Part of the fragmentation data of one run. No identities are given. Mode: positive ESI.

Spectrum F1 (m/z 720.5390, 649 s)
280.1573:67 452.2988:104 496.2870:210 497.2956:136 564.4200:94 608.4148:395 609.4129:164 610.4105:70 718.5746:65 720.5382:999

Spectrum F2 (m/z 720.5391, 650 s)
324.1352:56 372.2531:68 436.2677:139 452.3004:117 496.2888:101 548.3926:137 564.4218:53 608.4181:620 609.4156:266 720.5416:999

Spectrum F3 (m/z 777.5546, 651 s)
184.0737:418 267.0856:89 268.0873:127 285.0918:91 355.0673:117 693.9864:309 717.5289:90 721.5383:145 775.5357:324 777.5528:999

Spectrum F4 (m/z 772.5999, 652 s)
221.0846:277 265.0738:272 267.0849:999 268.0887:296 277.1789:524 283.0820:283 285.0898:464 427.3584:324 705.5555:346 768.5412:283

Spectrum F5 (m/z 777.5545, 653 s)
184.0740:304 293.1891:134 332.1927:75 511.3525:204 693.9939:190 721.5453:72 774.5842:209 775.5341:235 775.5952:210 777.5501:999

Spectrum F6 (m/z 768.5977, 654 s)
210.0782:206 238.0692:209 312.1420:204 350.1976:685 368.2076:226 396.2674:253 424.2689:999 480.3327:429 481.3343:314 498.3429:232

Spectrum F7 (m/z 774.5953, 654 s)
193.0863:277 221.0769:372 249.0742:314 267.0828:999 285.0981:416 511.3643:552 512.3531:236 687.5295:241 693.9954:372 774.5978:948

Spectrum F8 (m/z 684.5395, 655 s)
195.0529:48 211.0575:57 221.0469:206 222.0490:56 239.0562:999 240.0567:59 241.0675:105 257.0664:63 295.1167:139 313.1297:69

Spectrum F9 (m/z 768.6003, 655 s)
278.1354:295 294.1323:379 323.1371:195 350.1974:189 396.2748:250 424.2721:999 425.2779:227 442.2783:285 480.3286:559 554.4120:245

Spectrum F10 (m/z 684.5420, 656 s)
193.0479:175 221.0430:307 239.0545:999 240.0645:89 241.0609:62 277.1088:92 295.1243:67 313.1279:147 341.3027:61 649.4514:93

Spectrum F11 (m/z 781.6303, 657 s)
184.0737:999 244.1398:150 246.1464:193 290.1386:752 291.1426:157 316.1136:154 318.1327:194 336.1429:926 337.1460:153 354.1625:168

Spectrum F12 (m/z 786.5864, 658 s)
184.0761:30 244.1333:36 246.1517:45 279.0883:43 281.1049:78 290.1367:39 305.2126:55 376.1954:38 784.5634:205 786.5837:999

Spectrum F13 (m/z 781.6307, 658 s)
184.0723:999 244.1285:203 246.1481:508 290.1388:681 316.1164:232 318.1331:380 334.1265:281 336.1426:973 392.2079:179 779.5701:182

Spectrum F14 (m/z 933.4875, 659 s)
520.1266:281 591.1609:223 594.1652:356 605.2529:455 653.1842:816 654.1805:483 655.1810:428 655.2451:416 931.4767:999 933.4879:579

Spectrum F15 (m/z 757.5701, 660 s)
185.1228:54 369.2611:44 479.2946:43 497.4436:48 515.3186:45 544.3787:46 645.4433:149 646.4340:80 646.4929:56 757.5667:999

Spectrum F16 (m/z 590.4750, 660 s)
236.2229:123 253.1132:99 299.1496:130 311.1447:104 313.1616:134 331.2216:118 348.2577:323 362.2624:112 587.5337:117 590.4753:999

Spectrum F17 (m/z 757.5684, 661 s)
203.1751:28 241.0779:29 293.1734:29 356.0760:36 404.3503:30 515.3844:70 516.3766:31 645.4487:70 755.6046:40 757.5682:999

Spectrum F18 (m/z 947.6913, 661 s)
397.2052:236 417.2320:153 443.2176:320 859.6108:167 893.5502:258 943.6506:260 944.6071:169 944.6874:283 945.6674:443 947.6979:999

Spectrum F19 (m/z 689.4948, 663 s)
195.0645:38 222.0428:30 223.0654:33 240.0584:52 241.0703:239 298.1470:30 577.3723:242 578.3709:65 579.3839:74 689.4947:999

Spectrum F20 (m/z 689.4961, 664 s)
195.0662:47 220.0692:34 237.0031:26 265.1393:32 577.3655:247 578.3705:45 579.3867:61 686.5167:28 687.4112:27 689.4984:999

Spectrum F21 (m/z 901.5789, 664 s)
563.2598:111 590.2535:148 591.2610:999 592.2645:378 609.2708:313 622.2760:126 623.2847:521 624.2907:185 869.5557:127 901.5824:335

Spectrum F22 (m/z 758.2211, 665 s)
281.0505:594 299.0627:959 300.0618:418 341.0182:501 344.9822:330 355.0644:430 359.0291:999 415.0372:970 417.0332:342 429.0926:447

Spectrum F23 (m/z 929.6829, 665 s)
621.2343:537 622.2364:183 635.4615:154 648.1844:249 649.1943:191 650.2753:153 651.2800:384 653.2682:249 899.5273:173 929.6840:999

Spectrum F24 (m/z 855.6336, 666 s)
241.1991:72 359.0730:68 427.2097:90 428.2059:74 451.3692:61 471.3391:61 515.4421:64 559.3972:90 853.6354:126 855.6306:999

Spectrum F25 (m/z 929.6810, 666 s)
565.2426:202 591.2567:151 621.2372:264 648.1817:167 649.1913:109 651.2794:325 652.2795:98 653.2645:111 899.5359:140 929.6831:999

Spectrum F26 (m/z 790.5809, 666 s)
253.0729:57 316.1906:56 396.1973:61 425.3638:55 465.2713:58 786.5740:78 787.5762:77 787.6154:169 788.5875:110 790.5807:999

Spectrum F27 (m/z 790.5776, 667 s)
200.1156:79 281.1077:75 355.3379:92 376.3046:76 485.1228:92 678.4679:96 786.5569:127 787.5873:113 788.6053:196 790.5835:999

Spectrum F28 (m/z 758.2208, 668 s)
225.0416:200 239.0952:220 281.0478:498 299.0612:999 300.0611:197 341.0243:192 355.0690:575 359.0292:513 415.0347:612 429.0903:228

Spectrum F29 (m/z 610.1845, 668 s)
221.0861:136 239.0961:440 285.0088:481 299.0631:399 300.0615:185 355.0709:999 356.0735:306 357.0671:166 400.9803:191 418.9935:237

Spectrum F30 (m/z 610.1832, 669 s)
239.0943:396 266.9987:165 285.0100:451 299.0615:476 355.0696:999 356.0705:366 357.0656:158 400.9843:152 415.0355:144 418.9942:213

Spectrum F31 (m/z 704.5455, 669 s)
286.1470:539 304.1545:801 305.1581:209 322.1677:684 323.1635:174 350.1604:697 434.2897:999 462.2845:318 639.4971:231 704.5350:346

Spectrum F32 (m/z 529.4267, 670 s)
212.2029:83 219.9815:112 258.2617:90 494.4813:128 497.3971:948 498.3994:297 499.4091:179 511.2598:118 527.3260:128 529.4219:999

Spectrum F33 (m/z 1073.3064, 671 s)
299.0676:210 341.0160:227 355.0715:999 356.0688:404 359.0292:361 361.0247:219 371.1108:294 429.0858:393 445.1200:233 446.1193:209

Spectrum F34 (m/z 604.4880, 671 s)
219.0257:144 229.0348:106 251.2003:113 318.1384:101 362.2658:337 363.2678:240 601.4816:311 602.4815:217 602.5360:130 604.4903:999

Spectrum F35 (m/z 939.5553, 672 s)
629.2334:999 630.2427:180 631.2361:209 661.2611:472 662.2569:317 919.5532:228 936.5818:116 937.5023:249 937.5618:366 939.5669:624

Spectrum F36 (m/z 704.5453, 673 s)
245.1172:244 286.1438:755 304.1515:585 305.1561:194 322.1645:999 323.1670:215 350.1595:768 434.2892:700 462.2876:665 546.4092:179

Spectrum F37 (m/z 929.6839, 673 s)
277.2000:60 310.2860:59 605.2379:70 647.2533:70 650.4527:72 925.6597:60 926.6725:70 927.5461:83 927.6754:266 929.6818:999

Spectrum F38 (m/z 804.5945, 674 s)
175.0757:131 184.0733:173 317.1353:132 413.3249:140 541.1230:161 619.4675:243 743.4655:170 801.6139:228 802.5904:268 804.5950:999

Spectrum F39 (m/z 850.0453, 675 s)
238.0172:140 355.0780:197 430.0814:124 488.3474:153 751.5901:179 768.6080:140 808.0038:999 846.6176:152 846.6766:136 847.6218:193

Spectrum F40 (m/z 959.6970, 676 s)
288.2218:86 351.2224:127 393.3040:83 592.4407:90 658.2632:82 833.5641:110 955.7352:127 957.6549:182 957.7242:148 959.6869:999

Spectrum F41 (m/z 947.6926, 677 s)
818.5626:282 818.5901:256 819.6031:356 820.6218:203 859.6013:613 860.6130:211 901.6526:260 929.6769:310 945.6699:245 947.6919:999

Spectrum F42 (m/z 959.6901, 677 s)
452.2507:117 505.3423:104 623.2333:118 791.6190:111 833.5563:103 956.6975:125 956.7438:130 957.6435:106 957.7076:274 959.6901:999

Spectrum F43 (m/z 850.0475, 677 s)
207.1356:111 251.1224:115 355.0744:107 485.1205:97 551.2365:98 759.5394:103 807.9981:999 809.0169:186 847.5358:147 847.6183:195

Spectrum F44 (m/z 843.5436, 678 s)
493.3685:38 503.2452:307 504.2539:120 521.2543:49 565.2447:999 566.2494:447 567.2534:100 840.6509:127 841.5945:63 841.6808:75

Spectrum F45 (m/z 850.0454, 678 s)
189.1144:117 301.1314:118 313.2784:118 433.2475:124 622.5006:121 808.0018:999 808.9966:176 846.6111:172 846.6759:160 847.6525:327

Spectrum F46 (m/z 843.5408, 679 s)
503.2461:275 504.2495:125 521.2545:109 522.2516:38 565.2443:999 566.2454:251 567.2603:66 840.6510:50 841.6470:62 843.5441:43

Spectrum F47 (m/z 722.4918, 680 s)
439.2019:71 495.2675:634 496.2696:147 551.3269:999 552.3319:428 607.3895:800 608.3911:323 663.4490:171 664.4547:109 685.4366:453

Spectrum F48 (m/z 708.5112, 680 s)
495.2614:827 496.2776:118 551.3291:999 551.4867:151 552.3305:263 607.3884:814 608.3878:449 663.4504:517 664.4562:164 665.4683:172

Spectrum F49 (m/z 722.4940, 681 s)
439.2035:93 495.2675:789 496.2686:150 551.3252:999 552.3333:324 607.3910:752 608.3898:444 663.4478:146 664.4547:127 685.4368:442

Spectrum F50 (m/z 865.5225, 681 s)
200.1244:59 543.2364:67 587.2252:999 587.4779:61 588.2274:248 589.2372:114 606.2573:67 695.5560:60 863.6984:75 865.5188:135

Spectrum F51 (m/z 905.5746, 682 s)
241.1004:51 243.1245:39 596.2249:37 625.2618:72 629.2369:57 827.5604:44 887.5516:59 903.5638:63 903.6339:81 905.5742:999

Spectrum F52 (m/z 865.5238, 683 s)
469.3177:35 543.2286:47 587.2245:999 588.2290:376 589.2227:86 605.2380:94 606.2308:45 861.7271:46 863.7012:57 865.5244:216

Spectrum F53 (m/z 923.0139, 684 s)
581.2685:160 640.2819:195 641.2921:335 642.3011:143 886.5560:111 918.5802:132 919.5981:375 920.5928:585 921.5118:189 923.0151:999

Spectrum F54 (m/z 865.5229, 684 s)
237.0793:87 357.0811:65 587.2261:999 588.2275:539 590.2380:84 593.2712:111 605.2377:146 606.2512:91 863.6849:121 865.5200:200

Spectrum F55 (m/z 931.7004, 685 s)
537.2500:74 587.2241:87 635.4741:111 865.5222:80 901.5665:69 927.5479:119 928.5525:81 929.5803:148 929.6743:91 931.6951:999

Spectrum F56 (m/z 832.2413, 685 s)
221.0845:147 239.0929:296 281.0500:209 299.0607:408 300.0645:155 355.0687:999 356.0718:223 359.0290:264 419.0051:126 829.6026:144

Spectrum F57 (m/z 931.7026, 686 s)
579.2960:147 591.2583:158 639.2780:120 640.2853:135 915.5485:119 927.5787:109 928.5717:140 929.5418:110 929.6725:209 931.7005:999

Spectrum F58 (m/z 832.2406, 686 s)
225.0432:206 239.0954:294 281.0518:207 299.0624:527 341.0236:163 355.0711:999 356.0671:356 357.0674:239 359.0226:175 415.0396:251

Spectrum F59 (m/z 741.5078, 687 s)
177.1915:32 203.1859:38 303.1100:29 307.2278:34 383.3038:35 555.4343:30 599.4988:58 601.5057:40 685.4272:44 741.5057:999

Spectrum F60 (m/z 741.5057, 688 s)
225.1494:33 292.1988:32 599.5186:55 606.5513:42 645.4594:38 738.5153:38 738.5645:37 739.4706:34 739.5294:46 741.5028:999

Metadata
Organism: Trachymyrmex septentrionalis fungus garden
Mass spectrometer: maXis
Study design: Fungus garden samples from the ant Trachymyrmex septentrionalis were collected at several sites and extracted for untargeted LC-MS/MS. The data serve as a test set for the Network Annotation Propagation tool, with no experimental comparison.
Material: fungus garden
Method: C18 reversed phase, ESI, maXis Q-TOF
Extract: dichloromethane/methanol
Project: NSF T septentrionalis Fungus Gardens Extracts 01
